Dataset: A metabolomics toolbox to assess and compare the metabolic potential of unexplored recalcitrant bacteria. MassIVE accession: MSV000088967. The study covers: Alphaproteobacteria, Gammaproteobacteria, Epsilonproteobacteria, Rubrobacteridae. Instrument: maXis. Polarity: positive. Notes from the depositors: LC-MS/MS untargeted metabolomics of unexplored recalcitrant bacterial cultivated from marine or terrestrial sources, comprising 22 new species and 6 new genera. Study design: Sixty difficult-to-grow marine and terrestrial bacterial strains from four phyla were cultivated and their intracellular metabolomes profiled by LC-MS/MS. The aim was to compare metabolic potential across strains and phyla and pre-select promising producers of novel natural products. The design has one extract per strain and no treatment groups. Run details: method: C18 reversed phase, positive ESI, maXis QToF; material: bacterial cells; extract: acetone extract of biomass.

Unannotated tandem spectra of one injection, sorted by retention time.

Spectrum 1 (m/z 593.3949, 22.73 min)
593.3940 100

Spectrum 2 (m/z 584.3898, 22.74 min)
584.3894 100
226.9513 4

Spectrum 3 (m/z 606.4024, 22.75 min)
606.4025 100
265.9615 10
226.9516 6
90.9762 5
129.9879 4

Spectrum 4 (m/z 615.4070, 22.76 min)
615.4074 100
613.4235 5

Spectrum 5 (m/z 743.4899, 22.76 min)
743.4903 100
226.9522 4
90.9769 4
265.9633 4
676.9474 4
709.9817 4
676.4393 4
129.9877 4
709.4765 3
158.9639 3
677.9564 2

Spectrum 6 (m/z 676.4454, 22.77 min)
676.4440 100
636.4246 6
637.4279 3
265.9627 2
226.9512 2
90.9766 2
309.2786 2

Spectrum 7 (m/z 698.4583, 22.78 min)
698.4574 100
226.9521 4
664.4451 3

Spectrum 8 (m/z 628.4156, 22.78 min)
628.4149 100
226.9506 3

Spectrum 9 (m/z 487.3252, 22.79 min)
487.3241 100
487.3612 54
486.3548 4

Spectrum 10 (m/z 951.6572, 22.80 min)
951.6567 100
226.9524 4
90.9758 3

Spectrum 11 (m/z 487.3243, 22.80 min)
487.3240 100
216.9222 3

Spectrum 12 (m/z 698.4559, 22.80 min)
698.4574 100
226.9530 2
90.9771 2
309.2785 2

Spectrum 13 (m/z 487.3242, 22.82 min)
487.3238 100
226.9526 3

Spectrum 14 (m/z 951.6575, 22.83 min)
951.6593 100
226.9507 3
90.9768 3
949.6371 2

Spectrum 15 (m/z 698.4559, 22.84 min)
698.4575 100
226.9520 9
90.9764 6
632.4160 5
309.2798 4

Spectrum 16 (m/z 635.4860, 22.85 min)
226.9515 100
635.4850 72
632.9203 51
633.4227 46
90.9769 30
633.9260 27
158.9637 9
362.9257 9
294.9387 6
227.9555 6

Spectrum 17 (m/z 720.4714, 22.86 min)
720.4717 100
226.9523 5
242.9263 3

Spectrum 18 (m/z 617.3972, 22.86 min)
617.3972 100
615.5774 14
226.9504 5

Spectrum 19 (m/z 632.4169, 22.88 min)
632.4186 100
226.9516 37
90.9770 15
362.9271 10
158.9633 3
294.9394 3
430.9133 2
353.2310 2

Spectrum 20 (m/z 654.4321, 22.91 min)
654.4313 100

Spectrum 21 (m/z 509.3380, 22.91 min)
509.3372 100
507.3293 6
469.3782 3

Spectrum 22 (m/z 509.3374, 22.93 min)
509.3368 100
469.3777 4
507.3314 4

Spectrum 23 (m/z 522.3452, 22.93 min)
522.3448 100
521.4180 7
522.5970 4
521.3825 4

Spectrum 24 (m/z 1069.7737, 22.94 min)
1069.7720 100
1067.7573 25
226.9517 4

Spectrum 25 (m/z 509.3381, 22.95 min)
509.3369 100
507.3287 3
469.3781 2

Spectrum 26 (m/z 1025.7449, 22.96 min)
1025.7452 100
1023.7264 27
226.9526 6

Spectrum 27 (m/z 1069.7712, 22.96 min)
1069.7726 100
1067.7576 34
226.9521 4
771.5184 3
787.5183 3
90.9765 3

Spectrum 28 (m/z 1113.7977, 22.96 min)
1113.7985 100
1111.7843 32
636.4243 9
226.9520 8
90.9769 8
815.5500 6
831.5444 5
158.9651 4

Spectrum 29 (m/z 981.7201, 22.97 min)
981.7203 100
979.7036 22
226.9521 4

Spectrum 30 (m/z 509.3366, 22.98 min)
509.3366 100
507.3286 3
469.3766 2
